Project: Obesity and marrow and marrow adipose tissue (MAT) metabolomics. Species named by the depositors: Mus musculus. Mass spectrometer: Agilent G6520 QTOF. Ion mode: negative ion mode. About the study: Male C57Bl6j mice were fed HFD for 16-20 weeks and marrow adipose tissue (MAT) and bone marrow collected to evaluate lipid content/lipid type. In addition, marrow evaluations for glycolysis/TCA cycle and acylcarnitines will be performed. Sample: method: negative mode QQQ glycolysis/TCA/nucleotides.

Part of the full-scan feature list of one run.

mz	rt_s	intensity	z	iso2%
637.342	1752	9.6e2	-	-
330.087	1752	8.5e2	-	-
250.981	1753	1.5e3	-	-
294.891	1753	8.7e2	-	-
588.960	1753	7.7e2	-	-
446.243	1754	1.1e3	-	-
356.999	1754	9.2e2	-	-
545.297	1754	8.0e2	-	-
253.017	1755	1.6e3	-	-
249.976	1755	1.0e3	-	-
299.823	1755	8.5e2	-	-
221.845	1755	8.2e2	-	-
545.290	1756	8.9e2	-	-
636.361	1756	8.4e2	-	-
519.276	1757	7.6e2	-	-
317.098	1758	1.1e3	-	-
419.214	1758	1.0e3	-	-
418.235	1758	9.6e2	-	-
516.287	1758	8.8e2	-	-
358.158	1759	7.5e2	-	-
275.108	1760	1.1e3	-	-
431.182	1761	8.2e2	-	-
473.273	1762	1.3e3	-	-
241.219	1763	9.7e2	-	-
447.272	1763	9.4e2	-	-
367.067	1763	8.4e2	-	-
332.920	1764	1.6e3	-	-
297.155	1764	9.2e2	-	-
250.982	1765	1.7e3	-	-
505.288	1765	1.2e3	-	-
530.316	1765	1.2e3	-	-
128.036	1765	9.5e2	-	-
494.974	1765	9.1e2	-	-
471.267	1765	8.6e2	-	-
291.100	1765	8.4e2	-	-
360.144	1765	7.9e2	-	-
368.889	1765	7.7e2	-	-
543.299	1765	7.7e2	-	-
331.103	1766	1.7e3	-	-
156.948	1766	1.0e3	-	-
699.357	1766	8.8e2	1	-
265.151	1767	1.5e3	-	-
440.876	1767	9.3e2	-	-
329.929	1767	9.2e2	-	-
293.894	1768	1.3e3	-	-
502.266	1768	1.2e3	-	-
475.284	1768	8.3e2	-	-
326.021	1769	1.3e3	-	-
346.882	1769	1.3e3	-	-
527.281	1769	1.1e3	-	-
473.266	1770	1.2e3	-	-
516.278	1770	8.6e2	-	-
491.278	1770	8.2e2	-	-
544.302	1770	7.9e2	-	-
755.379	1770	7.5e2	-	-
209.066	1771	1.3e3	-	-
195.037	1771	1.0e3	-	-
309.103	1771	9.3e2	-	-
227.204	1772	1.2e3	-	-
423.096	1772	7.8e2	-	-
480.972	1772	7.6e2	-	-
500.264	1772	7.5e2	-	-
230.989	1774	1.3e3	-	-
505.288	1774	9.0e2	-	-
180.993	1775	1.2e3	-	-
276.934	1775	1.1e3	-	-
447.264	1775	9.1e2	-	-
460.233	1775	8.2e2	-	-
637.342	1775	7.9e2	-	-
285.098	1775	7.5e2	-	-
445.231	1778	9.9e2	-	-
253.220	1778	8.9e2	-	-
432.268	1779	8.5e2	-	-
272.888	1780	1.7e3	-	-
473.272	1780	1.2e3	-	-
346.097	1780	1.0e3	-	-
460.237	1780	8.4e2	-	-
338.901	1782	1.1e3	-	-
263.058	1782	1.0e3	-	-
177.042	1783	1.2e3	-	-
290.075	1783	7.5e2	-	-
490.283	1784	9.8e2	-	-
419.216	1784	8.1e2	-	-
445.241	1784	7.7e2	-	-
297.031	1786	1.2e3	-	-
281.252	1786	9.9e2	-	-
280.985	1787	1.5e3	-	-
297.155	1787	8.9e2	-	-
499.287	1787	7.5e2	-	-
432.267	1788	8.1e2	-	-
447.274	1789	1.0e3	-	-
331.923	1789	9.0e2	-	-
444.978	1790	1.7e3	-	-
294.893	1790	1.0e3	-	-
193.056	1790	8.3e2	-	-
699.368	1790	8.1e2	-	-
449.290	1790	7.9e2	-	-
372.142	1791	9.7e2	-	-
661.375	1793	8.7e2	-	-
370.875	1794	1.3e3	-	-
340.045	1794	7.5e2	-	-
290.910	1795	1.5e3	-	-
513.300	1795	1.4e3	-	-
490.281	1796	8.4e2	-	-
241.221	1797	1.1e3	-	-
447.264	1797	7.6e2	-	-
531.306	1798	8.3e2	-	-
367.069	1798	7.6e2	-	-
352.861	1799	7.5e2	-	-
499.275	1800	8.3e2	-	-
488.967	1800	7.5e2	-	-
171.141	1800	7.5e2	-	-
356.999	1801	1.4e3	-	-
276.936	1801	1.3e3	-	-
196.906	1801	8.4e2	-	-
538.963	1802	1.2e3	-	-
250.047	1802	9.3e2	-	-
418.240	1802	8.6e2	-	-
253.019	1803	1.4e3	-	-
445.242	1803	9.1e2	-	-
390.134	1803	8.4e2	-	-
505.286	1803	8.4e2	-	-
515.281	1804	1.6e3	-	-
309.105	1804	1.1e3	-	-
331.928	1804	7.5e2	-	-
329.927	1806	8.3e2	-	-
250.984	1807	1.6e3	-	-
530.314	1807	1.1e3	-	-
514.290	1807	8.2e2	-	-
464.274	1807	7.9e2	-	-
404.997	1807	7.8e2	-	-
699.361	1807	7.6e2	-	-
370.873	1808	1.6e3	-	-
341.035	1808	1.3e3	-	-
588.963	1808	9.0e2	-	-
328.965	1808	7.7e2	-	-
444.247	1810	1.2e3	-	-
318.069	1811	7.6e2	-	-
209.069	1813	1.2e3	-	-
431.187	1813	8.0e2	-	-
623.325	1813	7.9e2	-	-
263.059	1814	9.3e2	-	-
291.100	1814	9.2e2	-	-
637.351	1814	7.8e2	-	-
504.289	1815	1.1e3	-	-
673.347	1816	9.2e2	-	-
491.277	1816	7.7e2	-	-
372.138	1817	8.5e2	-	-
473.273	1818	1.1e3	-	-
445.239	1819	8.3e2	-	-
275.112	1819	8.3e2	-	-
280.986	1820	1.1e3	-	-
513.295	1821	1.3e3	-	-
486.257	1822	1.5e3	-	-
209.067	1822	1.1e3	-	-
365.032	1822	8.2e2	-	-
341.036	1823	1.4e3	-	-
285.101	1823	9.5e2	-	-
275.108	1823	9.0e2	-	-
132.870	1824	8.3e2	-	-
389.125	1826	1.4e3	-	-
331.101	1826	1.3e3	-	-
253.017	1826	1.2e3	-	-
729.371	1826	7.8e2	-	-
460.243	1826	7.7e2	-	-
515.291	1828	1.3e3	-	-
527.282	1828	8.9e2	-	-
367.068	1828	8.2e2	-	-
253.021	1829	1.1e3	-	-
195.908	1829	9.2e2	-	-
531.292	1829	8.4e2	-	-
291.106	1829	7.9e2	-	-
235.927	1829	7.6e2	-	-
290.910	1830	1.6e3	-	-
198.957	1830	1.4e3	-	-
729.363	1830	8.1e2	-	-
331.107	1831	1.3e3	-	-
390.128	1831	8.5e2	-	-
193.054	1831	7.9e2	-	-
212.933	1832	1.4e3	-	-
233.062	1832	8.8e2	-	-
331.923	1833	9.8e2	-	-
697.360	1833	7.7e2	-	-
530.311	1834	8.7e2	-	-
317.096	1835	1.0e3	-	-
531.299	1835	8.6e2	-	-
318.072	1835	7.8e2	-	-
259.819	1836	8.1e2	-	-
504.295	1837	9.0e2	-	-
415.187	1837	8.1e2	-	-
346.095	1838	8.3e2	-	-
440.877	1838	8.0e2	-	-
346.100	1839	7.6e2	-	-
255.826	1840	1.5e3	-	-
331.103	1840	1.2e3	-	-
270.902	1841	9.6e2	-	-
697.353	1841	8.1e2	-	-
472.251	1842	1.2e3	-	-
265.152	1842	8.0e2	-	-
270.911	1843	1.1e3	-	-
